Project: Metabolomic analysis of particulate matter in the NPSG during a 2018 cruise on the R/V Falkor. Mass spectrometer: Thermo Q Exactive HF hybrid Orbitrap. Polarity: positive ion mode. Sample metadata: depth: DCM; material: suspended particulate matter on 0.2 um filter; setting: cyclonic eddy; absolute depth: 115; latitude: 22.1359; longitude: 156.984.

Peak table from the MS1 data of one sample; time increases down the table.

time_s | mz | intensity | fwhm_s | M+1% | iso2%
1021 | 228.159 | 3.9e4 | 97 | - | -
1022 | 112.051 | 5.5e4 | 279 | - | -
1026 | 232.118 | 3.5e4 | 6 | - | -
1027 | 239.985 | 8.9e4 | 236 | - | -
1027 | 394.244 | 4.6e4 | 103 | - | -
1027 | 105.954 | 3.7e4 | 98 | - | -
1027 | 360.238 | 3.6e4 | 33 | - | -
1029 | 104.908 | 3.7e4 | 64 | - | -
1029 | 149.117 | 3.7e4 | 63 | - | -
1033 | 95.050 | 8.0e4 | 46 | - | -
1033 | 212.938 | 3.6e4 | 43 | - | -
1034 | 231.983 | 2.0e5 | 229 | - | -
1034 | 233.981 | 6.4e4 | 219 | - | -
1035 | 222.057 | 5.0e4 | 257 | - | -
1035 | 184.075 | 3.8e4 | 51 | - | -
1035 | 183.078 | 3.7e4 | 17 | - | -
1035 | 280.176 | 3.7e4 | 47 | - | -
1035 | 202.108 | 3.6e4 | 40 | - | -
1035 | 136.022 | 3.4e4 | 12 | - | -
1036 | 167.067 | 1.0e5 | 373 | - | -
1036 | 366.212 | 3.7e4 | 28 | - | -
1037 | 225.021 | 2.5e5 | 339 | - | -
1037 | 143.011 | 1.1e5 | 383 | - | -
1037 | 243.207 | 3.9e4 | 20 | - | -
1037 | 496.918 | 3.7e4 | 11 | - | -
1038 | 297.170 | 3.5e4 | 9 | - | -
1038 | 257.933 | 5.8e4 | 17 | - | -
1038 | 271.008 | 4.1e4 | 68 | - | -
1039 | 247.960 | 4.4e4 | 139 | - | -
1039 | 169.046 | 4.2e4 | 208 | - | -
1039 | 141.014 | 3.6e4 | 29 | - | -
1039 | 208.039 | 3.4e4 | 7 | - | -
1042 | 285.030 | 4.2e4 | 4 | - | -
1042 | 139.087 | 4.0e4 | 23 | - | -
1042 | 396.970 | 3.9e4 | 71 | - | -
1043 | 140.021 | 2.0e5 | 378 | - | -
1043 | 94.546 | 1.7e5 | 70 | - | -
1043 | 125.045 | 1.5e5 | 384 | - | -
1043 | 253.965 | 1.1e5 | 249 | - | -
1043 | 237.001 | 4.3e4 | 59 | - | -
1043 | 325.201 | 3.4e4 | 13 | - | -
1044 | 239.021 | 2.3e5 | 235 | - | -
1044 | 171.959 | 8.1e4 | 319 | - | -
1044 | 96.045 | 6.3e4 | 433 | - | -
1044 | 91.030 | 4.1e4 | 42 | - | -
1044 | 266.160 | 3.8e4 | 51 | - | -
1044 | 192.102 | 3.8e4 | 48 | - | -
1045 | 136.022 | 3.4e4 | 6 | - | -
1046 | 158.015 | 1.0e5 | 307 | - | -
1046 | 240.998 | 7.9e4 | 297 | - | -
1046 | 232.984 | 5.5e4 | 230 | - | -
1047 | 162.929 | 3.5e4 | 16 | - | -
1050 | 277.199 | 3.5e4 | 100 | - | -
1050 | 192.138 | 3.8e4 | 14 | - | -
1051 | 154.005 | 3.6e4 | 26 | - | -
1051 | 418.243 | 3.5e4 | 28 | - | -
1052 | 184.105 | 3.6e4 | 16 | - | -
1052 | 202.108 | 3.5e4 | 61 | - | -
1053 | 199.006 | 1.2e5 | 263 | - | -
1055 | 143.055 | 4.4e4 | 287 | - | -
1060 | 200.042 | 8.9e4 | 282 | - | -
1060 | 143.070 | 4.4e4 | 180 | - | -
1061 | 313.000 | 2.2e5 | 335 | - | -
1061 | 190.957 | 4.9e4 | 124 | - | -
1061 | 328.978 | 4.8e4 | 197 | - | -
1061 | 142.123 | 4.3e4 | 126 | - | -
1061 | 244.024 | 3.9e4 | 40 | - | -
1061 | 255.962 | 3.6e4 | 13 | - | -
1061 | 142.086 | 3.6e4 | 10 | - | -
1061 | 237.987 | 2.6e5 | 231 | - | -
1061 | 182.077 | 2.3e5 | 351 | - | -
1061 | 157.028 | 2.1e5 | 293 | - | -
1061 | 192.062 | 1.1e5 | 352 | - | -
1061 | 338.217 | 4.2e4 | 7 | - | -
1061 | 220.118 | 4.2e4 | 60 | - | -
1061 | 207.073 | 4.2e4 | 44 | - | -
1061 | 352.233 | 4.0e4 | 36 | - | -
1061 | 406.243 | 4.0e4 | 48 | - | -
1061 | 360.201 | 4.0e4 | 17 | - | -
1061 | 278.211 | 3.8e4 | 155 | - | -
1061 | 296.258 | 3.7e4 | 22 | - | -
1061 | 332.170 | 3.4e4 | 51 | - | -
1063 | 145.934 | 4.5e4 | 174 | - | -
1064 | 94.546 | 1.6e5 | 38 | - | -
1068 | 141.014 | 3.4e4 | 49 | - | -
1071 | 95.050 | 7.3e4 | 16 | - | -
1071 | 279.159 | 3.7e4 | 11 | - | -
1071 | 418.244 | 3.4e4 | 10 | - | -
1072 | 227.018 | 7.9e4 | 306 | - | -
1072 | 107.050 | 3.8e4 | 5 | - | -
1073 | 253.180 | 3.5e4 | 65 | - | -
1073 | 179.143 | 3.5e4 | 67 | - | -
1073 | 138.099 | 3.4e4 | 18 | - | -
1074 | 360.202 | 3.6e4 | 29 | - | -
1075 | 241.019 | 9.5e4 | 236 | - | -
1075 | 127.112 | 3.7e4 | 24 | - | -
1076 | 136.022 | 3.8e4 | 51 | - | -
1077 | 191.107 | 3.4e4 | 31 | - | -
1078 | 315.180 | 3.7e4 | 48 | - | -
1078 | 241.004 | 3.5e4 | 31 | - | -
